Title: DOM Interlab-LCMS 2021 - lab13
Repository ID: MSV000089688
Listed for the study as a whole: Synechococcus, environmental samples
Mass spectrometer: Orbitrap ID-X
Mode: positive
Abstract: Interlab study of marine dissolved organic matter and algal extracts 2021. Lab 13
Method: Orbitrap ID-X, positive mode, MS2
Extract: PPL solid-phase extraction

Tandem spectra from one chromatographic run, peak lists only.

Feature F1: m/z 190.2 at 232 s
81.2 30
109.2 43
111.2 27
120.2 11
127.2 20
137.2 100
149.2 28
155.2 37
162.2 74
173.3 89
190.2 26
190.3 5
190.3 4
190.3 10

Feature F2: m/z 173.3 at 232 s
55.1 8
55.1 6
67.1 11
79.1 12
81.2 82
83.1 9
85.1 7
85.1 8
109.2 100
111.2 35
127.2 23
137.2 93
155.2 18
173.3 14

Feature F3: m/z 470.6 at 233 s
126.2 41
138.2 21
168.2 17
173.5 27
180.3 17
186.3 42
187.2 17
204.3 100
236.3 63
422.6 24
435.6 22
453.6 20
470.7 15
470.7 16

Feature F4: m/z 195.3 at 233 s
89.1 74
93.2 12
107.2 12
110.1 22
114.1 14
133.2 16
135.2 15
138.2 65
177.3 80
195.3 26
195.3 100
195.3 54
195.3 20
195.3 17

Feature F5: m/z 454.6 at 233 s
84.1 11
99.1 10
126.2 72
127.2 20
138.2 36
144.2 21
155.2 7
168.2 20
186.3 52
187.2 29
204.3 100
205.3 8
236.3 31
422.6 8

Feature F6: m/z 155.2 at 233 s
55.1 13
67.1 12
73.0 20
79.1 14
81.2 48
83.1 26
91.0 18
109.2 28
111.2 66
114.1 23
114.2 100
129.2 17
137.2 18
155.2 41

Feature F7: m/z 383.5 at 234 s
173.5 19
275.4 8
291.4 8
319.4 14
333.4 9
349.5 9
351.5 53
352.5 9
365.5 24
366.5 15
383.5 100
383.6 30
383.6 9
383.7 20

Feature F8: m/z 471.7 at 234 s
126.2 38
127.2 17
138.2 29
173.5 23
180.3 25
186.3 45
204.3 100
236.3 67
391.5 18
419.5 21
422.6 15
437.5 33
437.6 18
455.6 17

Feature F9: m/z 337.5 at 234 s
161.3 7
220.3 7
274.4 6
275.4 7
291.4 7
301.4 7
305.4 15
305.5 6
319.4 24
320.4 9
337.4 6
337.5 100
337.5 74
337.6 28

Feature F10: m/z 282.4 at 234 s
173.5 3
176.3 3
194.3 4
204.3 3
208.3 7
222.4 3
250.4 7
250.4 4
264.4 9
264.4 5
282.4 5
282.4 20
282.4 100
282.5 17

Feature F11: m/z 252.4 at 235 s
88.1 21
132.2 7
173.3 8
188.3 12
192.3 9
206.3 9
216.3 78
220.3 20
234.3 100
234.4 9
252.3 34
252.4 63
252.4 80
252.4 38

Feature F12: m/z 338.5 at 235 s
232.3 3
293.4 3
298.4 3
307.4 4
320.4 5
320.5 3
321.4 5
321.5 9
322.4 3
338.5 8
338.5 9
338.5 17
338.5 100
338.6 11

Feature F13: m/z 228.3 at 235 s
80.1 9
93.2 6
95.2 19
119.2 8
122.2 100
123.2 6
136.2 11
150.2 11
154.3 8
182.3 65
210.4 7
228.3 50
228.4 35
228.4 8

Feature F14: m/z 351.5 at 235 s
173.3 33
173.5 39
173.5 30
248.4 26
290.4 29
293.4 52
294.4 27
307.4 40
308.4 49
321.4 36
335.5 100
335.5 41
336.4 61
336.5 35

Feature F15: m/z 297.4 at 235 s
127.2 64
197.3 20
199.3 27
213.3 15
234.3 17
236.4 15
238.3 15
240.4 100
252.4 17
252.4 16
262.4 17
280.4 39
280.4 20
280.5 16

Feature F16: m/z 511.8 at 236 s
153.3 22
154.2 59
171.3 13
173.5 28
173.5 22
239.4 13
256.4 21
352.5 12
426.7 22
459.6 14
477.6 18
477.6 20
511.7 29
511.8 100

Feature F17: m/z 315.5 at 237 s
93.2 14
105.1 14
149.2 100
173.5 11
235.3 12
241.4 18
297.4 11
299.4 13
315.4 22
315.4 29
315.5 14
315.5 53
315.5 60
315.5 16

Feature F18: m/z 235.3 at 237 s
130.2 26
132.2 21
143.3 4
157.2 20
158.2 63
175.3 100
186.2 4
199.4 5
217.3 9
218.3 7
235.3 35
235.4 10
235.4 5

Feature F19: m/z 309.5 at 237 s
59.1 22
173.5 7
192.3 13
247.4 8
263.4 8
264.4 7
274.4 8
277.4 19
291.4 7
291.4 29
292.4 28
309.4 13
309.5 100
309.5 40

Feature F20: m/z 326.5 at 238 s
88.1 42
99.1 19
173.5 11
203.3 11
252.4 17
266.4 11
308.4 10
308.5 11
309.5 11
326.4 13
326.5 42
326.5 61
326.5 100
326.6 36

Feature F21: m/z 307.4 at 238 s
113.2 4
173.5 5
229.3 6
247.4 9
257.3 25
262.4 4
275.4 52
289.4 13
289.4 7
290.4 4
290.4 4
307.4 100
307.5 54
307.5 13

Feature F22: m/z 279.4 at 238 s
149.2 14
201.2 12
219.3 32
219.3 5
233.4 4
247.4 6
248.3 8
261.4 10
261.4 4
262.4 7
279.4 100
279.4 53
279.4 19
279.5 3

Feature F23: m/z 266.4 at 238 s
173.5 8
192.3 8
202.3 9
206.3 12
220.4 15
230.3 8
234.3 7
234.3 15
248.3 12
248.4 34
266.4 24
266.4 100
266.4 93
266.5 11

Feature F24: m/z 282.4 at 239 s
130.2 7
176.3 7
204.3 14
208.3 6
232.3 6
236.4 8
241.4 7
250.4 5
264.4 31
264.4 9
282.4 6
282.4 43
282.4 100
282.5 17

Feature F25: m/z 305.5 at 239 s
71.1 15
99.1 7
145.2 8
173.5 7
191.3 7
255.4 5
259.4 11
273.4 14
287.4 5
287.4 15
288.4 6
305.4 17
305.5 100
305.5 31

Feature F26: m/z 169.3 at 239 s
55.1 100
79.1 65
81.1 19
81.2 28
95.1 18
95.2 24
105.2 29
107.2 16
109.2 50
123.2 40
133.2 16
137.2 20
151.2 45
169.3 20

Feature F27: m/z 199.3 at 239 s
71.1 8
74.2 5
93.2 3
99.1 25
105.1 7
115.1 3
135.2 7
142.2 5
163.2 5
170.2 46
181.3 3
181.3 3
182.2 2
199.3 100

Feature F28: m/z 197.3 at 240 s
55.1 45
79.1 41
81.2 27
95.1 18
95.2 15
105.2 29
107.2 24
109.2 39
123.2 46
133.2 23
137.2 70
151.2 100
169.3 45
179.2 29

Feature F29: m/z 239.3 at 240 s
70.1 68
81.2 9
84.1 62
93.2 9
108.2 9
130.2 100
132.1 17
181.3 9
181.3 24
182.3 28
196.3 10
200.4 9
209.3 15
223.3 10

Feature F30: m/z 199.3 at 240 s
71.1 10
74.2 6
93.2 4
99.1 36
105.1 9
115.1 4
121.2 3
135.2 8
142.2 5
163.2 7
170.2 48
181.3 4
181.3 5
199.3 100

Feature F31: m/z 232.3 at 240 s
59.1 5
101.2 10
106.1 6
123.2 8
137.2 7
151.2 22
169.3 37
179.2 5
197.3 24
214.4 6
215.3 6
232.3 4
232.4 38
232.4 100

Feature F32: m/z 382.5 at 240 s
115.2 26
305.4 11
323.4 11
337.5 15
351.5 21
359.4 28
364.5 15
364.5 18
365.5 42
366.5 17
382.5 13
382.5 30
382.6 100
382.6 83

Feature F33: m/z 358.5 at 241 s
163.2 39
173.5 75
251.3 40
261.3 36
261.4 47
279.4 72
279.4 70
297.4 64
307.4 54
307.4 60
325.4 90
325.5 100
343.4 44
343.5 37

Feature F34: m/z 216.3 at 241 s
71.1 15
99.1 100
105.1 8
135.2 12
152.2 6
163.2 20
170.3 8
173.5 8
181.3 44
198.3 6
199.3 16
216.2 6
216.3 15
216.3 6

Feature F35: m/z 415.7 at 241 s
86.2 34
172.3 15
173.5 18
199.4 20
317.4 20
335.4 34
353.5 20
363.5 43
363.5 18
381.5 15
381.5 60
399.5 38
415.6 18
415.7 100

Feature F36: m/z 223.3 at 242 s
88.1 29
94.2 40
102.2 22
113.1 43
114.1 28
118.2 50
120.2 23
136.2 100
146.2 56
160.1 17
174.2 37
206.3 19
223.3 18
223.4 33

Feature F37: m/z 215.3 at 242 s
55.1 17
79.1 31
81.2 40
95.2 15
105.2 19
107.2 14
109.2 32
123.2 35
133.2 12
137.2 40
151.2 95
169.3 100
179.2 26
197.3 21

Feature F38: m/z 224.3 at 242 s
79.1 16
93.2 54
114.1 78
121.2 23
132.1 41
142.1 26
160.1 41
165.2 39
206.3 18
224.3 15
224.3 32
224.4 100
224.4 51
224.4 21

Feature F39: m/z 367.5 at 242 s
173.5 20
304.4 12
305.5 10
321.5 13
327.4 26
332.4 11
335.5 11
349.5 25
349.5 11
350.5 22
367.5 13
367.5 69
367.6 100
367.6 18

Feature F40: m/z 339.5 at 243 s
147.2 13
173.5 11
194.3 12
236.3 10
261.4 11
275.4 7
307.4 36
321.5 22
322.4 11
322.4 15
339.5 10
339.5 100
339.5 52
339.6 9

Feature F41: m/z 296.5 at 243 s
165.2 3
173.5 3
182.3 3
215.1 2
233.2 3
252.4 2
278.4 4
278.5 5
279.4 5
280.4 3
296.4 5
296.4 13
296.5 100

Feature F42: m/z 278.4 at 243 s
160.3 6
169.2 3
173.5 4
186.3 3
218.3 4
219.3 13
232.4 3
246.4 5
260.4 5
261.4 5
278.4 9
278.4 100
278.5 53
278.5 11

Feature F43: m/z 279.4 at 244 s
149.2 18
173.5 5
177.3 5
201.2 10
219.3 32
219.3 4
233.4 7
234.3 5
247.4 8
261.4 19
262.4 8
279.4 100
279.4 74
279.4 22

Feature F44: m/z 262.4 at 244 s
105.2 4
181.3 4
202.3 3
203.3 3
217.3 8
230.3 4
231.3 3
244.4 4
245.3 6
245.4 40
262.4 10
262.4 69
262.4 100
262.5 4

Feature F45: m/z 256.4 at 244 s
150.2 17
153.1 11
182.3 8
182.3 8
196.3 12
196.4 8
224.3 9
238.4 15
256.4 12
256.4 26
256.4 49
256.4 12
256.4 100
256.5 16

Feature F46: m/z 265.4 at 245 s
72.2 56
173.5 3
177.3 3
178.3 3
203.3 3
219.3 3
219.4 32
224.4 2
229.4 3
247.4 7
247.4 59
248.4 3
265.4 21
265.4 100

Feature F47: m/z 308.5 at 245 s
120.2 9
161.3 4
231.3 5
233.4 4
263.4 4
267.4 4
273.4 5
277.4 4
291.4 6
291.4 13
308.4 7
308.5 19
308.5 100
308.5 17

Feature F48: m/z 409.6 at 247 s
85.1 8
169.2 14
173.5 33
332.4 10
360.5 10
375.5 13
391.5 31
392.5 34
393.5 18
409.5 14
409.6 100

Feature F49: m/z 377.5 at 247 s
71.2 6
105.1 4
126.2 4
173.5 5
204.3 5
232.3 85
233.3 6
250.3 100
251.3 5
347.5 6
361.5 7
361.5 4
362.5 5
362.5 5

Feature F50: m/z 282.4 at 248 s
89.1 100
133.2 42
177.3 9
194.3 4
250.4 3
264.4 4
282.4 8
282.4 43
282.5 15

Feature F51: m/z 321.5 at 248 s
229.3 3
243.4 3
245.4 5
247.4 3
261.4 3
275.4 5
277.4 6
280.4 3
289.4 13
303.4 21
321.4 18
321.5 100
321.5 23
321.5 4

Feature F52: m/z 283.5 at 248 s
87.1 3
89.1 100
90.2 45
99.1 6
117.2 3
133.2 38
134.2 33
149.1 5
173.5 4
177.3 4
178.3 9
210.4 3
240.4 4
266.4 4

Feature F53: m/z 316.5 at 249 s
72.2 10
87.1 3
171.3 8
173.5 4
199.3 3
235.3 2
242.4 4
256.4 3
263.4 2
263.4 2
281.4 5
316.4 2
316.5 23
316.5 100

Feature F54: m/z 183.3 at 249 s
71.1 27
81.2 13
95.2 21
97.2 20
99.1 100
114.1 51
123.2 30
125.2 26
127.2 15
137.2 18
155.3 20
165.3 24
165.3 12
183.3 60

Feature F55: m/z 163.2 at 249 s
91.1 3
93.1 1
95.1 2
105.1 10
105.1 1
118.2 8
135.2 3
136.2 10
145.2 8
148.2 17
163.2 2
163.2 100
163.3 3
163.3 3

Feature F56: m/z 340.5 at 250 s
152.3 5
173.5 10
231.3 4
313.4 4
322.4 6
322.5 23
323.4 7
323.5 4
324.4 5
340.4 3
340.5 15
340.5 22
340.5 100
340.6 5

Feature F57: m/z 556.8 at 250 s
83.1 7
88.2 4
110.2 4
124.2 18
156.3 4
173.5 10
174.3 100
175.3 12
182.3 4
200.3 4
218.3 5
366.6 10
556.8 4
556.8 8

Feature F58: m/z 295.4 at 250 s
84.1 20
120.2 100
166.3 62
177.3 13
186.3 11
217.3 10
221.3 28
232.3 11
235.3 14
277.4 17
278.4 14
295.4 81
295.5 53
295.5 15

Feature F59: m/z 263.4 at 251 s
202.3 6
203.3 6
203.3 9
217.3 15
230.3 6
231.3 3
231.3 32
245.3 4
245.4 71
246.4 3
263.4 20
263.4 100
263.4 5
263.4 4

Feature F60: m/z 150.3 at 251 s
91.1 100
119.2 22
150.3 13

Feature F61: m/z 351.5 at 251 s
173.5 12
274.4 6
291.4 7
301.4 15
310.4 20
319.4 14
333.5 29
334.4 6
334.5 14
335.5 7
351.5 12
351.5 100
351.5 65
351.6 7

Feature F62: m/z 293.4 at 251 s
73.1 8
130.2 4
149.2 7
215.3 9
231.3 6
233.4 6
243.4 12
261.4 9
275.4 6
275.4 24
276.4 6
293.4 16
293.4 100
293.5 11

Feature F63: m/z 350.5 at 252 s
173.5 6
277.4 3
291.4 3
301.4 8
305.5 4
310.4 10
319.4 10
332.5 6
333.4 5
333.5 18
350.5 10
350.5 24
350.5 100
350.6 16

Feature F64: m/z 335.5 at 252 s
173.5 10
243.4 6
257.4 6
275.4 5
275.4 6
289.4 6
303.4 12
317.5 31
318.4 5
318.4 6
318.5 5
335.5 21
335.5 100
335.5 58

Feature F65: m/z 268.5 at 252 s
99.1 3
173.5 7
208.3 4
222.4 5
232.4 4
236.3 4
250.4 7
250.4 6
250.4 19
268.4 10
268.4 4
268.4 25
268.4 4
268.5 100

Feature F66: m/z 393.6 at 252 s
112.2 10
126.2 10
138.2 47
144.2 12
168.2 15
173.5 14
176.3 14
186.3 9
333.5 14
375.5 10
393.5 17
393.6 55
393.6 29
393.6 100

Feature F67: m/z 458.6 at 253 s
150.3 19
173.5 29
359.5 25
377.5 35
405.5 48
423.5 18
423.5 66
423.6 20
424.6 18
441.5 18
441.6 25
458.6 21
458.6 38
458.7 100

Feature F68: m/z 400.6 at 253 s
127.2 12
155.2 18
169.2 18
173.5 12
187.2 11
319.4 14
337.5 12
347.5 20
365.4 16
365.5 22
383.5 10
383.5 17
400.6 12
400.6 100

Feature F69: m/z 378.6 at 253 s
71.2 6
173.5 9
173.5 6
232.3 49
250.3 57
319.4 9
335.6 5
337.5 7
347.5 9
361.5 21
378.5 9
378.5 32
378.6 100
378.6 59

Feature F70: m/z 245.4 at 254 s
55.1 2
145.2 2
158.3 4
173.5 2
181.3 2
184.3 2
185.3 1
185.3 2
186.3 2
227.3 18
227.3 2
245.3 16
245.4 100
245.4 5

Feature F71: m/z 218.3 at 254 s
56.1 7
87.1 7
98.2 6
99.1 6
115.1 10
151.2 4
158.2 100
173.5 5
177.1 12
183.3 11
200.3 5
204.3 5
218.3 21
218.4 43

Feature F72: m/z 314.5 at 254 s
87.1 28
89.1 65
103.1 100
131.2 20
133.2 32
149.2 11
175.3 14
177.3 14
226.4 9
240.4 20
251.4 15
297.4 51
314.5 14
314.5 44

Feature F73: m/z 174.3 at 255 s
55.1 41
69.1 41
83.2 67
100.2 21
110.2 18
111.2 68
128.2 43
138.2 21
139.2 87
146.2 18
156.3 100
157.2 20
174.2 98
174.3 32

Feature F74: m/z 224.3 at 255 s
60.1 62
62.1 69
81.2 21
85.0 100
103.1 22
118.1 32
137.2 94
144.1 56
152.3 13
162.2 56
166.3 17
180.3 19
194.2 15
208.3 62

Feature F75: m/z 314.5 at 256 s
87.1 27
89.1 63
103.1 100
131.2 18
133.2 29
149.2 18
175.3 11
177.3 14
226.4 9
240.4 31
251.4 13
297.4 49
314.5 14
314.5 60

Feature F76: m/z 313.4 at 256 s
87.1 33
89.1 63
91.1 19
103.1 100
131.2 20
133.2 29
137.2 19
179.2 18
240.4 20
251.4 21
296.4 21
297.4 67
313.5 42
313.5 67

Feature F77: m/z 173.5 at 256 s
55.1 18
55.1 43
67.1 19
69.1 32
83.2 67
95.1 20
100.2 100
111.2 59
128.2 63
138.2 28
139.2 90
146.2 19
156.3 75
173.3 30

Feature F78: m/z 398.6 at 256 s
317.4 11
335.4 8
345.4 9
362.5 12
363.5 17
363.5 9
380.5 11
380.5 42
381.5 20
381.6 8
382.5 7
398.5 17
398.6 100
398.6 11

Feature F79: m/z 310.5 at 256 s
88.1 47
119.2 21
137.2 92
147.2 33
179.2 100
192.3 33
203.3 20
208.3 23
234.3 19
250.4 36
252.4 64
266.4 21
294.4 17
294.4 36

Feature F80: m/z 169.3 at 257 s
67.1 6
71.1 18
79.1 7
81.2 33
83.1 7
85.1 15
95.1 7
99.1 24
109.2 35
123.2 19
127.2 100
141.2 26
151.2 26
169.3 71

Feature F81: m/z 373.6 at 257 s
86.2 4
129.2 4
186.3 4
227.4 19
271.4 14
311.4 4
314.5 9
321.4 4
339.4 7
357.5 5
358.5 5
373.5 7
373.5 5
373.6 100

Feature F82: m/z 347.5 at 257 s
173.5 6
213.3 4
242.3 6
255.4 6
283.4 3
287.4 6
307.4 3
313.4 4
315.4 100
316.5 15
347.5 10
347.5 82
347.5 15
347.6 6

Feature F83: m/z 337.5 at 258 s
173.5 10
232.3 6
277.4 8
291.4 12
301.4 21
305.4 13
319.4 26
319.5 9
320.4 13
320.5 9
321.5 6
337.5 100
337.5 91
337.6 19

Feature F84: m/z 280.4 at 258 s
113.1 10
136.2 29
160.2 4
188.2 100
206.3 15
220.3 33
248.3 10
262.4 3
280.4 74
280.4 8
280.5 15

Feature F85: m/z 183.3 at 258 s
71.1 31
81.2 14
93.2 13
95.2 21
97.2 24
99.1 100
114.1 30
123.2 35
125.2 27
127.2 16
137.2 22
155.3 20
165.3 31
183.3 67

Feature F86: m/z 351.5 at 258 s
241.3 10
273.4 8
274.4 7
291.4 10
301.4 14
307.4 7
319.4 18
333.4 11
333.5 27
334.5 17
351.5 11
351.5 100
351.5 69
351.6 17

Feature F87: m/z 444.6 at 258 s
111.2 36
173.5 25
249.3 51
363.5 47
381.5 53
391.5 66
391.5 47
409.5 100
409.6 48
427.5 69
427.6 31
444.6 36
444.6 60
444.6 33

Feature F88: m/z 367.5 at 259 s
173.5 21
290.4 11
317.4 12
327.4 19
332.4 13
335.5 23
349.5 32
350.5 37
351.5 12
367.4 14
367.5 12
367.5 86
367.6 100
367.6 28

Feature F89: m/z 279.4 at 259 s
111.2 21
113.1 11
136.2 30
188.2 100
191.3 11
206.3 16
219.3 12
219.3 29
220.3 34
221.3 15
261.4 14
279.4 63
279.4 36
279.4 17

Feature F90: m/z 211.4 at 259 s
79.1 6
81.2 14
93.2 9
95.2 14
101.1 10
107.2 10
109.2 6
115.2 5
121.2 12
129.2 7
135.2 9
138.2 12
141.2 9
211.4 100

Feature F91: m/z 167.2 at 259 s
80.1 17
85.0 46
85.1 7
103.1 10
107.2 28
107.2 6
108.2 8
108.2 16
117.2 8
121.1 4
125.2 4
135.2 100
167.2 12
167.3 5
